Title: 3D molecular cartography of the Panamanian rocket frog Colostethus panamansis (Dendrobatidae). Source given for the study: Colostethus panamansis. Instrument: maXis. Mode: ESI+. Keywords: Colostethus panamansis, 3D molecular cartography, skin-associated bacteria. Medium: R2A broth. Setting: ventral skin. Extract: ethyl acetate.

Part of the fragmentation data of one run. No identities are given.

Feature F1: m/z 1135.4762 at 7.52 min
[109.0325, 60] [127.0561, 61] [145.0628, 476] [146.0634, 70] [163.0716, 424] [289.1118, 124] [325.1422, 1000] [326.1404, 235] [348.0962, 91] [487.2029, 74]

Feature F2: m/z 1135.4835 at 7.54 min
[97.0277, 52] [136.0745, 55] [145.0625, 369] [163.0747, 456] [181.0856, 75] [289.1114, 103] [325.1405, 1000] [326.1464, 179] [348.1015, 147] [487.2042, 150]

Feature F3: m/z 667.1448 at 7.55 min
[145.0608, 128] [163.0732, 33] [185.0571, 34] [325.1395, 80] [326.1427, 57] [347.1188, 22] [540.0580, 52] [622.0801, 1000] [623.0817, 159] [624.1089, 30]

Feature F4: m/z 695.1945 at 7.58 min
[136.0733, 529] [137.0699, 89] [225.9608, 65] [348.0991, 791] [349.1021, 161] [350.1048, 88] [351.1995, 205] [509.6617, 71] [622.0822, 1000] [623.1042, 116]

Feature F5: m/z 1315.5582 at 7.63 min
[136.0687, 104] [145.0641, 100] [163.0810, 95] [178.0816, 82] [289.1181, 110] [325.1402, 1000] [326.1410, 116] [348.0898, 74] [487.2078, 255] [488.2035, 110]

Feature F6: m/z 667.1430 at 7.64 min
[127.0515, 31] [136.0670, 29] [145.0601, 129] [163.0755, 124] [183.0683, 29] [325.1402, 100] [345.1462, 22] [351.2061, 27] [622.0825, 1000] [623.0782, 153]

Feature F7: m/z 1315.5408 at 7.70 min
[163.0746, 162] [289.1176, 166] [325.1411, 1000] [326.1417, 104] [327.1510, 123] [348.0999, 175] [351.1922, 92] [469.2054, 100] [487.2079, 251] [488.2047, 98]

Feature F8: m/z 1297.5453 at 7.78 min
[145.0613, 116] [163.0753, 293] [164.0753, 51] [289.1120, 64] [325.1444, 1000] [326.1486, 301] [327.1429, 47] [487.2100, 124] [488.2032, 76] [649.2643, 78]

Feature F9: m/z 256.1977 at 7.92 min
[98.0693, 322] [124.1255, 185] [127.1012, 160] [152.1239, 150] [169.1485, 317] [170.1573, 110] [197.1480, 1000] [198.1476, 131] [240.1077, 128] [256.1975, 160]

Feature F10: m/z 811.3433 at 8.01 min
[97.0318, 72] [127.0485, 132] [145.0621, 1000] [163.0752, 534] [164.0767, 189] [325.1404, 456] [326.1518, 89] [354.9775, 57] [400.7648, 66] [445.1219, 58]

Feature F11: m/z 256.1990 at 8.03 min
[98.0678, 336] [99.1011, 133] [124.1215, 124] [127.0992, 129] [152.1183, 221] [169.1477, 854] [170.1486, 225] [197.1456, 1000] [198.1473, 118] [256.1972, 135]

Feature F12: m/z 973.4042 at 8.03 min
[97.0384, 77] [127.0490, 191] [145.0622, 746] [163.0746, 1000] [289.1189, 73] [325.1431, 708] [326.1474, 293] [571.0744, 75] [634.4307, 79] [929.9122, 89]

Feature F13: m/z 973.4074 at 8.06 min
[127.0470, 187] [145.0633, 677] [163.0741, 1000] [165.0775, 87] [264.9738, 87] [289.1203, 103] [325.1397, 828] [326.1413, 213] [327.1381, 105] [759.7960, 89]

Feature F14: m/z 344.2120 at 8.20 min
[118.0941, 167] [127.0979, 289] [129.1131, 301] [155.0920, 372] [183.1286, 419] [199.1255, 1000] [227.1210, 399] [229.1380, 494] [230.1423, 222] [231.1198, 197]

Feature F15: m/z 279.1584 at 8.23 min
[110.0804, 52] [114.0641, 33] [116.0801, 195] [119.0607, 107] [120.0938, 167] [136.0883, 1000] [137.0918, 98] [165.0701, 33] [195.1344, 29] [244.1898, 51]

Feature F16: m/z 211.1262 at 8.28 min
[98.0632, 46] [110.1068, 42] [114.0664, 369] [115.0689, 55] [125.0820, 1000] [126.0884, 61] [153.0782, 152] [195.0923, 104] [202.9883, 55] [211.1263, 638]

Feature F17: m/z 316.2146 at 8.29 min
[116.0872, 103] [120.0912, 172] [157.1080, 274] [158.1052, 130] [169.1495, 116] [175.1311, 129] [183.1635, 144] [185.1078, 130] [215.1575, 1000] [229.1731, 611]

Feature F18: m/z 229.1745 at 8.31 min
[106.0781, 62] [110.1096, 86] [115.0985, 58] [116.0813, 1000] [120.0615, 55] [125.0827, 228] [129.1093, 81] [170.0808, 85] [181.1135, 79] [183.1274, 240]

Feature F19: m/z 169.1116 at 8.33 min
[96.0876, 176] [97.0949, 93] [98.0690, 934] [112.0459, 113] [124.0868, 158] [141.1164, 334] [142.1108, 82] [152.0809, 113] [153.0748, 89] [169.1121, 1000]

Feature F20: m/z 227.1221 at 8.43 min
[116.0805, 60] [125.0820, 147] [133.0911, 78] [137.1189, 757] [153.1180, 65] [181.1125, 1000] [183.1283, 719] [183.1646, 95] [198.1138, 59] [209.1107, 132]

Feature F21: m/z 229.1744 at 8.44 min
[116.0781, 124] [135.1051, 105] [137.1193, 1000] [138.1261, 146] [153.1182, 100] [181.1138, 488] [182.1161, 138] [183.1284, 927] [183.1674, 130] [229.1774, 443]

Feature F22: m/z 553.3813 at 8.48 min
[147.0885, 174] [169.1489, 51] [183.1633, 232] [197.1443, 47] [201.1420, 49] [211.1622, 224] [227.1267, 70] [244.1501, 1000] [245.1532, 137] [553.3787, 89]

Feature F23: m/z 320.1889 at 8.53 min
[120.0927, 407] [127.0974, 1000] [129.1133, 352] [132.0912, 156] [155.0991, 262] [159.1266, 244] [166.1004, 164] [167.0948, 202] [201.1409, 192] [263.1618, 217]

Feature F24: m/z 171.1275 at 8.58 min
[113.0430, 42] [115.0643, 210] [116.0678, 48] [123.0674, 29] [128.0748, 21] [132.0567, 25] [142.0782, 76] [144.0925, 41] [168.0844, 25] [169.0904, 1000]

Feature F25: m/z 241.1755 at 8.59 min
[129.0778, 196] [141.0813, 89] [151.1367, 276] [155.0926, 62] [169.1467, 73] [177.1515, 66] [181.0900, 81] [195.1658, 89] [197.1452, 1000] [198.1492, 130]

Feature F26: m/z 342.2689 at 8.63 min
[98.1067, 21] [167.1707, 33] [180.0922, 29] [183.1651, 188] [184.1692, 29] [195.1677, 25] [211.1634, 75] [229.1743, 1000] [230.1763, 139]

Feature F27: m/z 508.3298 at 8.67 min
[120.0914, 399] [136.0866, 764] [183.1649, 469] [217.1508, 953] [244.1853, 1000] [245.1482, 421] [263.1610, 814] [337.2540, 799] [365.2497, 443] [397.2802, 394]

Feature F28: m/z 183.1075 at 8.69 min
[115.0642, 164] [116.0671, 13] [140.0611, 16] [141.0698, 11] [142.0768, 65] [143.0803, 10] [156.0982, 14] [168.0832, 58] [169.0858, 14] [183.1069, 1000]

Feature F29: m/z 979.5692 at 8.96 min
[243.1539, 13] [244.1495, 41] [314.1977, 70] [315.2012, 20] [434.2399, 15] [619.3184, 12] [645.3932, 20] [917.5516, 10] [958.5893, 15] [979.5663, 1000]

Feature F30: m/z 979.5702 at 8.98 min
[226.1416, 18] [229.1747, 15] [314.1996, 61] [315.2043, 34] [316.2073, 14] [434.2392, 15] [436.2918, 16] [645.4077, 14] [917.5709, 12] [979.5668, 1000]

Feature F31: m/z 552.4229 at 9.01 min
[183.1648, 442] [211.1632, 488] [229.1748, 1000] [230.1318, 91] [230.1805, 161] [306.2431, 69] [324.2572, 100] [342.2682, 53] [439.3258, 48] [552.4209, 70]

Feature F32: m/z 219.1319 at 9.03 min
[103.0589, 100] [113.0457, 133] [120.0910, 1000] [121.0956, 174] [128.0699, 233] [131.9927, 59] [132.0572, 62] [146.1100, 222] [147.9966, 59] [208.9985, 65]

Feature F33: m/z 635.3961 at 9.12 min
[181.1148, 58] [209.1140, 50] [211.1603, 88] [217.1375, 451] [218.1409, 57] [294.2086, 56] [296.1828, 118] [314.1989, 1000] [315.2027, 108] [419.2731, 52]

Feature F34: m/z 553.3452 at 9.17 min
[133.0732, 50] [197.1467, 51] [211.1635, 22] [212.1241, 23] [213.1049, 145] [230.1339, 1000] [231.1376, 118] [362.1957, 33]

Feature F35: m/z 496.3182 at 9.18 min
[169.0764, 76] [183.0927, 176] [183.1651, 880] [184.1689, 120] [238.1401, 145] [266.1367, 1000] [267.1393, 125] [351.2323, 803] [352.2373, 180] [379.2336, 74]

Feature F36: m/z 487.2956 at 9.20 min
[120.0916, 88] [132.1158, 22] [154.0877, 72] [172.1252, 23] [197.1453, 81] [217.1532, 139] [243.1558, 21] [245.1496, 1000] [246.1524, 134]

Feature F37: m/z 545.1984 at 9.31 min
[265.1466, 220] [301.1010, 555] [445.1334, 213] [469.2605, 1000] [470.2615, 250] [485.2575, 199] [513.2546, 368] [515.1332, 599] [531.2643, 938] [532.2665, 344]

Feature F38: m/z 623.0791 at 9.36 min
[331.9716, 141] [393.9863, 313] [413.9944, 154] [415.9823, 148] [456.0087, 251] [476.0045, 257] [477.9998, 463] [540.0177, 1000] [541.0244, 128] [558.0323, 358]

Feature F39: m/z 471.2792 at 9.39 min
[102.0579, 110] [136.0649, 86] [155.0843, 92] [167.0803, 400] [167.1213, 94] [211.1085, 183] [215.0749, 101] [229.1536, 1000] [230.1606, 179] [324.1651, 136]

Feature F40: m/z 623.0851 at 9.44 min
[331.9630, 120] [393.9782, 235] [413.9816, 170] [415.9805, 171] [455.9933, 202] [476.0013, 204] [477.9959, 375] [540.0143, 1000] [541.0201, 111] [558.0230, 351]

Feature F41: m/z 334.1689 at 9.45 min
[120.0816, 1000] [121.0846, 123] [149.0623, 119] [153.0623, 48] [170.0820, 58] [186.0907, 230] [223.1116, 72] [229.0966, 65] [231.1215, 201] [271.1144, 52]

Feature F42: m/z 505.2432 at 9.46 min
[120.0815, 39] [136.0793, 225] [137.0753, 42] [182.0848, 46] [202.0941, 76] [231.1007, 1000] [232.1031, 156] [233.1243, 38] [245.0968, 52] [247.1105, 264]

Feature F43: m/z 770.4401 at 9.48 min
[136.0669, 166] [199.1082, 263] [217.1336, 276] [227.1051, 347] [245.1159, 257] [280.1362, 146] [326.1810, 170] [344.1847, 1000] [345.1961, 224] [348.0788, 360]

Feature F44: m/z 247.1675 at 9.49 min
[113.0315, 94] [120.0828, 1000] [121.0910, 160] [131.0869, 166] [154.0739, 183] [174.1316, 817] [175.1360, 256] [202.0523, 102] [219.1425, 102] [221.1222, 99]

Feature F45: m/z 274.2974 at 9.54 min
[102.0859, 182] [106.0899, 583] [114.0967, 138] [142.0585, 115] [149.0104, 156] [188.0441, 112] [213.2431, 184] [256.2680, 1000] [257.2571, 272] [258.2664, 177]

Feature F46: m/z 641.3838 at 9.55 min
[120.0851, 397] [183.1532, 1000] [184.1580, 194] [211.1500, 256] [229.1497, 209] [286.1875, 731] [330.2204, 236] [425.2119, 235] [433.2557, 201] [538.3050, 185]

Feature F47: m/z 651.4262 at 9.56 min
[136.0594, 153] [183.1401, 186] [211.1436, 218] [280.2143, 164] [308.2063, 189] [322.1820, 265] [330.2099, 234] [348.0686, 156] [427.2607, 1000] [428.2744, 309]

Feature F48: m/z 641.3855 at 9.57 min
[120.0866, 554] [183.1493, 1000] [211.1556, 243] [217.1598, 361] [286.1784, 792] [312.1711, 188] [330.2260, 288] [453.2130, 208] [538.3123, 257] [638.2917, 226]

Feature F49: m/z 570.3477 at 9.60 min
[183.1094, 91] [195.1190, 55] [211.1095, 35] [225.1278, 49] [263.0617, 43] [263.1408, 1000] [264.1530, 80] [308.1610, 51] [360.1944, 748] [361.2085, 182]

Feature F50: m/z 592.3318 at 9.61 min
[136.0686, 234] [137.0570, 193] [166.0858, 183] [209.1443, 179] [263.1241, 168] [303.1290, 159] [348.1618, 253] [445.1969, 651] [445.2279, 1000] [446.1962, 195]

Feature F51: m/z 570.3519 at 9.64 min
[167.1197, 58] [183.1167, 66] [195.1133, 77] [211.1172, 39] [225.1232, 80] [263.1442, 1000] [264.1430, 131] [308.1611, 45] [360.1956, 617] [361.2019, 124]

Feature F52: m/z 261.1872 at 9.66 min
[105.0739, 86] [114.0461, 74] [114.0965, 112] [120.0848, 1000] [121.0899, 184] [131.0563, 70] [148.0287, 58] [188.1395, 169] [216.1161, 63] [216.1453, 90]

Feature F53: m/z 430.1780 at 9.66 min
[141.1101, 65] [183.0535, 60] [220.1379, 59] [232.1414, 62] [253.0670, 85] [254.0580, 67] [296.0851, 1000] [297.0728, 124] [297.1313, 63] [412.1189, 103]

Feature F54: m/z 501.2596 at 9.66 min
[102.0599, 366] [120.0779, 177] [130.0479, 336] [148.0624, 242] [197.1347, 1000] [198.1304, 151] [241.0870, 575] [242.0694, 151] [259.1020, 734] [277.1327, 156]

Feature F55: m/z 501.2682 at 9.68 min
[102.0608, 203] [130.0531, 423] [148.0553, 290] [148.0750, 384] [166.0851, 299] [197.1356, 1000] [225.1272, 171] [241.0926, 533] [259.0987, 694] [277.1191, 269]

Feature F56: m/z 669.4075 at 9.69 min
[263.0964, 101] [263.1335, 240] [264.1424, 182] [348.0729, 151] [360.0664, 109] [360.1367, 136] [360.2031, 1000] [361.1942, 320] [392.2029, 115] [622.0627, 160]

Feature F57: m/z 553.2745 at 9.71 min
[120.0830, 579] [121.0866, 132] [166.0527, 129] [166.0924, 1000] [167.0882, 143] [186.0921, 145] [231.1195, 995] [232.1192, 193] [277.1228, 824] [278.1348, 171]

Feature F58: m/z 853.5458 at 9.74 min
[183.1516, 905] [211.1459, 237] [266.1187, 397] [348.0779, 247] [385.1976, 744] [413.1905, 1000] [441.3116, 395] [510.2404, 350] [595.3379, 472] [623.3390, 684]

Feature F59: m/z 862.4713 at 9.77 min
[136.0633, 168] [263.1428, 1000] [264.1572, 138] [326.1804, 433] [327.1807, 159] [348.0685, 249] [372.1665, 307] [443.2316, 221] [471.2253, 236] [600.2672, 201]

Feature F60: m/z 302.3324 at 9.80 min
[102.0915, 1000] [104.0724, 450] [106.0896, 937] [120.0845, 470] [130.0720, 798] [158.1233, 474] [231.9828, 530] [258.2826, 467] [284.2945, 891] [285.3113, 891]

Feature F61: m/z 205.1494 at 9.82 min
[115.0558, 181] [117.0619, 150] [118.0681, 1000] [130.0666, 677] [132.0802, 248] [142.0734, 161] [160.0764, 219] [170.0655, 519] [171.0700, 200] [188.0767, 193]

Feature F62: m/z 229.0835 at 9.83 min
[103.0561, 139] [115.0210, 64] [117.0342, 64] [146.0629, 86] [158.0233, 165] [160.0341, 61] [182.0811, 72] [186.0177, 61] [212.0430, 1000] [214.1087, 72]

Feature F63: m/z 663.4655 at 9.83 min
[136.0614, 94] [183.1521, 192] [184.1516, 80] [229.1572, 1000] [230.1575, 199] [239.1402, 134] [322.1829, 275] [323.1833, 77] [407.2903, 61] [622.0430, 146]

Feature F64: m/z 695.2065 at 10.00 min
[136.0646, 706] [137.0689, 110] [158.0461, 100] [213.0227, 78] [229.1512, 71] [347.0485, 76] [348.0735, 1000] [349.0763, 118] [350.0812, 66] [398.1559, 70]

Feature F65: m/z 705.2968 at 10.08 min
[136.0666, 541] [136.0908, 126] [137.0610, 98] [165.0225, 95] [205.0844, 104] [264.1384, 91] [348.0870, 1000] [349.0598, 160] [563.5034, 276] [564.5295, 124]

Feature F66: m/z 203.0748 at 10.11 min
[97.0394, 64] [113.1190, 47] [125.0047, 99] [126.0119, 91] [170.1178, 54] [184.0211, 106] [185.0434, 671] [186.0525, 1000] [187.0610, 81] [188.0576, 52]

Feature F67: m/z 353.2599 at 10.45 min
[139.0374, 681] [164.0346, 713] [210.0759, 738] [221.1656, 606] [227.0767, 675] [237.0687, 587] [275.0825, 600] [306.1274, 731] [316.1780, 725] [338.3452, 1000]

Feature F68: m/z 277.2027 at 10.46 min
[144.9699, 79] [155.0937, 94] [159.1100, 71] [179.1081, 428] [180.1120, 70] [219.1398, 124] [220.1402, 67] [235.1767, 1000] [236.1721, 183] [275.2830, 67]

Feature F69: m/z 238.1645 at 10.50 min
[109.0685, 93] [119.0851, 94] [122.0982, 85] [123.0528, 88] [136.1174, 212] [148.0807, 231] [149.0799, 87] [150.1374, 67] [178.1281, 1000] [179.1308, 151]

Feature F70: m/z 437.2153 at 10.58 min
[120.0725, 65] [189.0948, 66] [196.9974, 56] [201.0255, 66] [293.1055, 63] [303.1292, 88] [322.2881, 57] [357.1511, 59] [390.2055, 85] [437.2102, 1000]

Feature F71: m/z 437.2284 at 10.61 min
[104.0659, 852] [120.0927, 775] [133.0237, 837] [183.0107, 915] [197.0832, 783] [214.1938, 790] [282.0430, 884] [303.1030, 946] [354.1630, 1000] [435.3163, 814]

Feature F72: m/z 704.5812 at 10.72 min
[173.0286, 104] [267.9654, 108] [297.1272, 94] [437.1827, 71] [507.1136, 77] [563.5015, 1000] [564.5068, 538] [565.5112, 104] [641.4528, 82] [702.2658, 74]

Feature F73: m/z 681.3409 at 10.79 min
[337.2364, 320] [537.4699, 419] [591.2742, 1000] [592.3000, 272] [635.2678, 333] [642.8246, 287] [678.2930, 304] [678.4457, 412] [679.0574, 279] [679.4697, 577]

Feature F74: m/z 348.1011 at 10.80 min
[97.0420, 87] [98.9943, 83] [119.0386, 156] [136.0609, 1000] [137.0656, 94] [160.1105, 89] [179.1455, 78] [213.1115, 79] [221.0833, 78] [234.1551, 110]

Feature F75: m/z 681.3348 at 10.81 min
[165.0969, 541] [239.1778, 500] [338.0965, 533] [365.1185, 570] [383.1565, 591] [537.4926, 612] [538.4647, 533] [591.2840, 1000] [679.4116, 603] [679.4541, 710]

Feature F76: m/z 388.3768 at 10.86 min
[95.0877, 103] [109.1037, 82] [324.3618, 106] [335.2981, 44] [338.3816, 401] [339.3857, 156] [350.3795, 207] [351.3817, 97] [368.3917, 1000] [369.3905, 323]

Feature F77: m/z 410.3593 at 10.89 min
[158.9835, 342] [173.0009, 272] [192.9863, 358] [224.1291, 268] [225.1177, 254] [249.2101, 277] [252.1814, 268] [368.0421, 258] [406.2946, 268] [408.3129, 1000]

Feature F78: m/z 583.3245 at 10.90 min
[136.0723, 924] [160.1381, 795] [183.0584, 795] [220.9823, 712] [226.0358, 757] [261.1339, 841] [288.9778, 818] [353.1004, 773] [558.0538, 1000] [580.0823, 750]

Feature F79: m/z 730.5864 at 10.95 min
[135.1201, 117] [137.0609, 111] [266.2690, 134] [368.4026, 174] [369.4168, 114] [384.3839, 150] [386.4019, 299] [589.5047, 725] [589.5389, 1000] [590.5367, 472]

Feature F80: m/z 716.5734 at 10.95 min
[95.0833, 123] [277.2211, 108] [368.3958, 486] [369.4158, 102] [386.3976, 247] [387.4016, 106] [406.2936, 91] [575.5061, 1000] [576.5051, 302] [577.5043, 141]

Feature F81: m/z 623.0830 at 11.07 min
[393.9710, 184] [413.9962, 112] [415.9718, 141] [455.9904, 282] [476.0095, 265] [477.9925, 379] [539.9359, 181] [540.0128, 1000] [541.0170, 121] [558.0121, 298]

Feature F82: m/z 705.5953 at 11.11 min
[109.1018, 93] [239.2424, 165] [240.2518, 125] [294.2933, 72] [390.3080, 77] [408.1907, 59] [437.1845, 56] [563.5140, 1000] [564.5114, 556] [565.5128, 119]

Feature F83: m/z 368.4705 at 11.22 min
[95.1012, 771] [137.1120, 739] [147.1392, 669] [172.1693, 1000] [182.1455, 745] [247.2699, 688] [249.1035, 822] [349.2911, 796] [366.2864, 860] [366.3644, 713]

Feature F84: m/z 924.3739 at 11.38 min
[223.0676, 248] [299.0639, 338] [355.0735, 1000] [356.0744, 503] [359.0312, 657] [360.0466, 167] [371.1138, 407] [372.1130, 232] [429.0957, 330] [430.1057, 210]

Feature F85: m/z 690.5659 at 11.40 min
[109.1033, 83] [239.2424, 61] [280.2627, 60] [312.2776, 63] [313.2925, 82] [392.3086, 192] [393.2583, 60] [549.4963, 1000] [550.4958, 339] [551.4973, 84]

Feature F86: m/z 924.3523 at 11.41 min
[223.0664, 192] [299.0757, 341] [300.0615, 148] [355.0709, 1000] [356.0666, 301] [357.0709, 251] [359.0210, 276] [360.0128, 181] [371.0913, 354] [429.0937, 449]

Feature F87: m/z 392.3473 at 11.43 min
[120.0839, 176] [121.1006, 148] [226.0395, 95] [236.1734, 148] [250.1826, 1000] [251.1822, 170] [264.1993, 611] [305.1454, 110] [390.1762, 104] [390.2939, 470]

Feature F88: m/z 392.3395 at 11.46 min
[175.0895, 132] [181.0534, 116] [236.1625, 1000] [250.1771, 684] [250.2249, 202] [252.1097, 134] [253.0864, 128] [264.1156, 109] [390.2571, 217] [390.3013, 387]

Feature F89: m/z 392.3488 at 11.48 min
[129.0557, 131] [142.0424, 152] [150.0861, 131] [153.0883, 155] [166.0876, 136] [236.1678, 802] [250.1798, 1000] [251.1924, 224] [264.1911, 288] [390.3096, 505]

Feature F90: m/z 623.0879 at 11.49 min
[331.9545, 160] [393.9789, 250] [413.9807, 162] [415.9815, 203] [455.9946, 296] [476.0033, 249] [477.9942, 393] [540.0137, 1000] [541.0099, 166] [558.0189, 371]

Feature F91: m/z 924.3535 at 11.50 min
[223.0669, 211] [299.0725, 256] [355.0791, 1000] [356.0797, 374] [357.0783, 174] [359.0377, 349] [360.0468, 183] [371.1112, 340] [373.0911, 204] [429.0899, 274]

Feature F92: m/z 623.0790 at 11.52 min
[289.9464, 115] [331.9566, 196] [393.9764, 217] [413.9823, 140] [415.9703, 172] [455.9963, 257] [475.9929, 275] [477.9907, 381] [540.0150, 1000] [558.0182, 318]

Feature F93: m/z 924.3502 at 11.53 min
[223.0660, 249] [285.0084, 147] [299.0615, 298] [355.0734, 1000] [356.0732, 305] [359.0309, 455] [360.0263, 155] [371.1049, 426] [373.0916, 159] [429.0955, 245]

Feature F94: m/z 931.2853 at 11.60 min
[355.0673, 239] [356.0707, 314] [357.0581, 243] [358.0767, 148] [361.0256, 167] [362.0224, 135] [371.1033, 133] [373.0984, 215] [430.0904, 167] [929.2198, 1000]

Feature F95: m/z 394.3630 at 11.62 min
[101.0639, 48] [181.0629, 56] [229.1301, 53] [236.0982, 45] [250.1770, 68] [291.1762, 78] [313.1320, 44] [336.2263, 75] [348.2477, 60] [392.3197, 1000]

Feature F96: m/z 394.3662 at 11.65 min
[129.0708, 135] [163.0940, 120] [178.1167, 124] [184.1324, 127] [275.1940, 146] [287.2707, 120] [336.2309, 155] [350.2803, 128] [392.1822, 135] [392.3217, 1000]

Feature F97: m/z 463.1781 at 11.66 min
[209.1233, 143] [223.0649, 344] [225.0468, 753] [226.0529, 190] [227.0355, 144] [227.0540, 195] [281.0444, 202] [299.0618, 1000] [300.0610, 285] [301.0668, 119]

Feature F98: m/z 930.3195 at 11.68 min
[299.0657, 573] [355.0727, 973] [356.0751, 751] [357.0696, 1000] [358.0716, 456] [359.0317, 487] [361.0334, 417] [371.1029, 416] [373.1017, 427] [431.0912, 407]

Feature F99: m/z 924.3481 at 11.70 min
[223.0679, 208] [285.0140, 139] [299.0656, 388] [355.0737, 1000] [356.0737, 315] [357.0706, 144] [359.0323, 396] [371.1048, 369] [373.0861, 146] [429.0931, 264]

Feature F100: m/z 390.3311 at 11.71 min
[105.0951, 559] [110.1104, 693] [151.0693, 510] [223.0811, 1000] [225.0133, 767] [248.1860, 480] [250.1972, 609] [299.0527, 708] [300.0639, 678] [388.3085, 574]
